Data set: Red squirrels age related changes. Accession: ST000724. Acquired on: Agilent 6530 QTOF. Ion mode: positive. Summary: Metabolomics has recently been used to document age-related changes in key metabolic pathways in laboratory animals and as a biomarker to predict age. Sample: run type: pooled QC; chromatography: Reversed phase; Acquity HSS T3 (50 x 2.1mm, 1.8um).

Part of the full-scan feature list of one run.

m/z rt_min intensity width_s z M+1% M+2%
371.207 19.68 3.2e3 4 - - -
983.679 19.68 6.5e3 4 1 61 -
267.195 19.68 3.0e3 6 - - -
565.305 19.69 3.3e3 5 1 46 -
758.380 19.70 5.5e3 4 - - -
293.209 19.71 3.5e3 7 - - -
722.472 19.71 3.0e3 3 - - -
606.341 19.72 6.3e3 6 1 35 -
295.225 19.72 3.4e3 4 - - -
337.232 19.72 2.7e3 7 - - -
333.205 19.73 2.4e3 6 - - -
285.222 19.73 2.4e3 5 - - -
301.217 19.74 5.0e3 5 1 27 -
513.319 19.76 9.5e3 5 1 31 -
291.195 19.76 9.0e3 5 1 24 -
396.311 19.76 3.0e3 5 - - -
277.185 19.76 2.8e3 3 - - -
501.318 19.78 2.3e3 5 - - -
267.193 19.79 5.3e3 5 - - -
227.200 19.79 3.5e3 6 - - -
479.335 19.79 2.5e3 5 - - -
399.202 19.80 2.7e3 8 - - -
435.200 19.81 8.3e3 5 1 25 16
237.184 19.82 2.6e3 8 - - -
142.968 19.83 4.0e3 28 - - -
337.234 19.84 5.6e3 6 - - -
357.206 19.84 4.4e3 5 - - -
221.153 19.84 3.3e3 6 - - -
372.311 19.86 3.4e3 5 - - -
239.165 19.87 1.0e4 5 1 21 -
606.343 19.87 5.5e3 5 1 36 -
263.165 19.87 3.1e3 4 - - -
332.280 19.90 3.0e3 6 - - -
258.279 19.90 2.3e3 7 - - -
291.192 19.93 6.4e3 4 - - -
251.199 19.93 3.5e3 3 - - -
303.159 19.94 3.6e3 3 - - -
265.180 19.95 3.2e3 9 - - -
420.281 19.97 2.6e3 5 - - -
301.179 19.98 7.6e3 5 1 19 -
296.223 19.98 6.1e3 5 - - -
420.276 19.98 2.6e3 4 - - -
311.123 19.99 2.8e3 5 - - -
612.291 20.02 3.1e3 6 - - -
331.212 20.02 2.6e3 5 - - -
433.177 20.02 2.3e3 6 - - -
565.305 20.03 1.4e4 5 1 38 10
606.334 20.03 7.0e3 5 1 41 -
961.699 20.03 6.7e3 4 1 55 -
445.332 20.03 5.2e3 5 1 38 -
851.551 20.03 4.2e3 4 1 65 -
597.331 20.03 2.7e3 4 - - -
366.252 20.03 2.5e3 3 - - -
526.411 20.03 2.4e3 5 - - -
463.341 20.03 4.5e3 5 - - -
252.128 20.03 3.7e3 6 - - -
622.304 20.03 3.3e3 5 1 47 -
512.396 20.03 2.3e3 4 - - -
299.120 20.04 5.2e3 6 - - -
268.106 20.04 2.3e3 3 - - -
307.189 20.05 3.0e3 4 - - -
372.312 20.09 3.9e3 5 - - -
289.179 20.10 4.9e3 7 - - -
330.251 20.10 4.5e3 5 - - -
262.150 20.11 3.1e3 6 - - -
354.246 20.12 5.1e3 5 1 35 -
239.165 20.13 1.0e4 7 1 16 -
267.193 20.13 3.8e3 6 - - -
311.220 20.14 2.5e3 5 - - -
227.199 20.14 2.4e3 8 - - -
333.205 20.14 3.6e3 5 - - -
140.994 20.14 3.3e3 49 - - -
464.284 20.15 7.7e3 10 1 33 15
145.955 20.16 4.3e3 340 - - -
522.287 20.17 3.6e3 10 1 40 -
432.332 20.19 1.0e4 5 1 34 -
305.174 20.19 3.2e3 8 - - -
259.189 20.20 4.7e3 6 - - -
147.066 20.20 4.0e3 5 - - -
249.185 20.22 9.7e3 5 1 21 -
365.138 20.22 2.9e3 5 - - -
221.154 20.22 2.8e3 5 - - -
129.054 20.23 6.4e3 6 - - -
301.144 20.24 5.1e3 6 1 20 -
241.181 20.24 1.3e4 5 1 19 -
167.020 20.24 4.8e3 2 - - -
333.205 20.24 3.5e3 4 - - -
181.158 20.25 3.1e3 5 - - -
241.180 20.26 1.2e4 5 1 22 -
142.969 20.26 3.5e3 9 - - -
295.226 20.26 3.3e3 6 1 29 -
140.069 20.27 2.3e3 7 - - -
167.013 20.29 4.5e3 52 - - -
310.236 20.30 2.7e3 5 - - -
225.149 20.31 9.7e3 4 1 16 -
291.193 20.31 3.1e3 12 - - -
251.199 20.31 2.3e3 7 - - -
577.371 20.34 2.9e3 5 - - -
635.377 20.34 2.8e3 5 1 41 -
425.230 20.35 3.0e3 4 - - -
415.280 20.35 2.8e3 5 1 35 -
261.146 20.38 8.1e3 5 1 21 -
239.165 20.39 5.9e3 4 1 15 -
953.236 20.39 2.8e3 2 - - -
953.348 20.39 2.4e3 4 - - -
279.231 20.39 8.0e3 5 1 21 -
297.242 20.39 6.5e3 5 1 30 -
315.253 20.39 6.3e3 5 1 26 -
297.244 20.40 6.1e3 5 1 32 -
950.807 20.40 3.3e3 5 - - -
950.905 20.40 2.9e3 6 - - -
221.154 20.40 2.9e3 6 - - -
955.674 20.40 2.3e3 4 - - -
369.228 20.41 4.1e3 5 1 31 -
404.265 20.42 4.5e3 5 1 35 -
244.228 20.44 4.7e3 5 1 22 -
266.209 20.44 2.8e3 5 - - -
291.195 20.45 5.7e3 7 - - -
251.199 20.46 2.5e3 4 - - -
343.228 20.47 2.8e3 5 - - -
413.266 20.49 4.1e3 5 1 37 -
503.334 20.49 2.9e3 7 1 40 -
391.282 20.50 2.6e3 4 1 36 -
499.302 20.50 2.5e3 4 - - -
142.970 20.52 3.1e3 10 - - -
140.989 20.52 2.8e3 10 - - -
200.200 20.53 5.6e3 5 - - -
636.315 20.53 3.0e3 5 1 40 -
437.190 20.53 2.6e3 5 - - -
205.195 20.54 1.4e4 4 1 17 -
416.264 20.54 6.6e3 5 1 27 -
303.194 20.54 4.2e3 4 - - -
263.200 20.54 3.6e3 5 - - -
614.334 20.54 2.5e3 5 1 41 -
289.180 20.54 2.4e3 6 - - -
229.179 20.54 2.9e3 5 - - -
422.322 20.54 2.3e3 4 - - -
251.163 20.55 7.0e3 4 - - -
923.013 20.55 2.5e3 43 - - -
373.273 20.59 6.8e3 5 1 29 -
426.321 20.59 2.4e3 4 - - -
355.263 20.60 3.6e3 5 - - -
356.264 20.60 3.0e3 5 - - -
422.327 20.60 3.0e3 4 1 37 -
431.278 20.61 1.3e4 4 - - -
301.217 20.61 8.6e3 6 1 29 -
365.137 20.62 1.3e4 9 1 24 -
301.216 20.62 9.4e3 4 1 26 -
455.333 20.63 4.4e3 4 1 31 -
992.859 20.64 3.1e3 7 - - -
990.109 20.64 4.0e3 5 - - -
989.983 20.64 3.9e3 6 - - -
990.235 20.64 3.0e3 5 - - -
163.076 20.64 2.9e3 10 - - -
359.221 20.67 7.0e3 4 1 24 11
319.226 20.68 5.7e3 5 - - -
339.193 20.69 2.9e3 5 - - -
339.245 20.69 2.9e3 6 1 23 -
398.327 20.69 4.0e3 5 1 31 -
357.277 20.69 3.2e3 4 - - -
415.281 20.69 2.9e3 5 1 34 -
333.208 20.69 2.5e3 12 1 28 -
317.211 20.70 5.7e3 5 - - -
142.970 20.71 3.0e3 21 - - -
300.289 20.73 9.8e3 5 1 28 -
140.994 20.73 3.8e3 32 - - -
140.991 20.74 3.4e3 4 - - -
289.156 20.74 3.1e3 4 - - -
567.163 20.75 9.3e3 4 1 34 -
545.182 20.75 3.4e3 5 1 32 -
397.222 20.80 4.5e3 6 - - -
279.162 20.81 1.2e4 4 1 22 -
281.210 20.83 2.9e3 3 - - -
211.109 20.86 5.7e3 4 - - -
555.318 20.86 3.3e3 3 - - -
373.225 20.86 2.9e3 4 - - -
155.044 20.86 2.6e3 4 - - -
601.292 20.87 4.6e3 3 1 42 -
91.054 20.88 3.4e3 4 - - -
313.144 20.89 1.0e4 5 1 21 -
293.210 20.89 2.4e3 18 - - -
385.221 20.89 3.7e3 5 - - -
413.217 20.89 2.4e3 8 - - -
899.170 20.90 4.0e3 5 - - -
774.433 20.90 3.3e3 5 - - -
940.577 20.92 2.8e3 4 - - -
937.679 20.93 5.4e3 6 - - -
337.235 20.93 5.0e3 13 - - -
939.292 20.93 3.7e3 3 - - -
940.375 20.93 3.1e3 3 - - -
937.580 20.94 5.7e3 4 - - -
463.273 20.94 2.6e3 7 - - -
579.293 20.96 1.4e4 4 1 33 10
149.023 20.97 1.5e4 5 - - -
447.313 20.97 6.0e3 4 - - -
469.293 20.98 6.1e3 4 1 31 -
330.336 20.99 2.8e3 5 - - -
142.969 21.00 2.5e3 4 - - -
315.196 21.03 9.8e3 4 1 21 -
323.205 21.05 2.5e3 5 - - -
